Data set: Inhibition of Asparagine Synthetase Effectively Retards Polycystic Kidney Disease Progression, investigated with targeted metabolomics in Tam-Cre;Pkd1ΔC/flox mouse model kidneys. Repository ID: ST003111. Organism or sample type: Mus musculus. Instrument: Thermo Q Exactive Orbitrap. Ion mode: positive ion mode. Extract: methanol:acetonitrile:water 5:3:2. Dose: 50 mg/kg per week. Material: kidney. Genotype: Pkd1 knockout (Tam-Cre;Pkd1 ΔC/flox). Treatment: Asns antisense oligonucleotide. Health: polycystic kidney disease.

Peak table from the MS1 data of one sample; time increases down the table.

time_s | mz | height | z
43 | 195.003 | 3.1e5 | -
43 | 181.033 | 9.0e4 | -
43 | 88.039 | 7.5e4 | -
43 | 173.021 | 1.2e6 | 1
43 | 375.053 | 1.5e5 | -
43 | 247.058 | 1.1e5 | -
43 | 371.036 | 9.2e4 | -
43 | 139.058 | 7.6e4 | -
43 | 233.053 | 7.4e4 | -
43 | 243.026 | 7.4e4 | -
43 | 347.025 | 6.8e4 | -
43 | 298.036 | 6.7e4 | -
43 | 325.043 | 4.5e5 | -
43 | 246.170 | 4.1e5 | 1
43 | 113.000 | 1.7e5 | -
43 | 206.066 | 1.3e5 | -
43 | 353.071 | 1.1e5 | -
43 | 744.083 | 1.0e5 | -
43 | 667.083 | 9.7e4 | -
43 | 305.077 | 9.4e4 | -
43 | 370.098 | 8.0e4 | -
43 | 373.047 | 6.9e4 | -
43 | 470.151 | 6.8e4 | -
43 | 560.079 | 3.9e5 | 1
43 | 372.545 | 3.1e5 | -
43 | 177.039 | 3.1e5 | -
43 | 140.011 | 9.7e4 | -
44 | 305.157 | 1.6e5 | 1
44 | 155.010 | 1.2e5 | -
44 | 168.033 | 6.7e4 | -
44 | 100.076 | 5.3e5 | -
44 | 283.175 | 1.6e5 | -
44 | 130.159 | 1.1e5 | -
44 | 426.064 | 1.1e5 | -
44 | 187.000 | 1.0e5 | -
44 | 79.021 | 7.1e4 | -
45 | 210.135 | 9.7e4 | -
45 | 208.027 | 9.3e4 | -
45 | 612.128 | 7.7e4 | -
45 | 229.907 | 7.1e4 | -
45 | 151.062 | 6.8e4 | -
45 | 226.038 | 2.9e5 | -
45 | 262.038 | 9.6e4 | -
45 | 248.020 | 6.6e4 | -
46 | 153.041 | 1.5e5 | -
46 | 148.043 | 1.5e5 | -
46 | 206.045 | 1.3e5 | -
46 | 218.113 | 9.9e4 | -
46 | 184.060 | 1.8e5 | -
46 | 252.972 | 1.0e5 | -
46 | 284.134 | 8.5e4 | -
46 | 176.055 | 7.4e4 | -
46 | 172.956 | 6.9e5 | -
46 | 448.290 | 3.9e5 | 1
46 | 230.990 | 2.1e5 | -
46 | 175.955 | 1.0e5 | -
46 | 167.013 | 6.6e4 | -
47 | 98.512 | 1.6e6 | -
47 | 236.998 | 3.1e5 | 1
47 | 174.953 | 2.2e5 | -
47 | 174.957 | 1.4e5 | -
47 | 149.940 | 9.6e4 | -
47 | 99.014 | 1.2e5 | -
47 | 113.071 | 8.8e4 | -
47 | 110.522 | 7.9e4 | -
48 | 127.979 | 1.4e5 | -
48 | 450.019 | 9.6e4 | -
48 | 145.990 | 8.0e4 | -
48 | 110.522 | 6.8e4 | -
48 | 89.507 | 1.6e6 | -
48 | 428.037 | 7.1e5 | 1
48 | 74.060 | 4.0e5 | -
48 | 88.076 | 2.0e5 | -
48 | 134.039 | 9.9e4 | -
48 | 106.086 | 7.9e4 | -
48 | 105.520 | 1.2e5 | -
48 | 168.983 | 9.4e4 | -
49 | 182.029 | 1.5e5 | -
49 | 90.008 | 9.6e4 | -
49 | 91.006 | 1.5e5 | -
49 | 261.491 | 1.4e5 | 2
49 | 140.996 | 6.8e4 | -
50 | 630.071 | 7.4e4 | -
50 | 190.988 | 2.3e5 | -
50 | 137.988 | 1.4e5 | -
51 | 144.957 | 7.1e4 | -
51 | 608.089 | 3.9e5 | -
51 | 185.983 | 1.5e5 | -
51 | 405.009 | 2.2e5 | -
52 | 189.087 | 8.4e4 | -
52 | 308.091 | 1.6e6 | 1
52 | 169.036 | 2.2e5 | -
52 | 222.112 | 1.3e5 | -
52 | 278.572 | 1.1e5 | -
52 | 609.092 | 7.8e4 | -
52 | 150.058 | 1.2e6 | 1
52 | 166.053 | 9.4e5 | -
52 | 148.043 | 4.6e5 | -
52 | 166.072 | 2.4e5 | -
52 | 224.128 | 1.3e5 | -
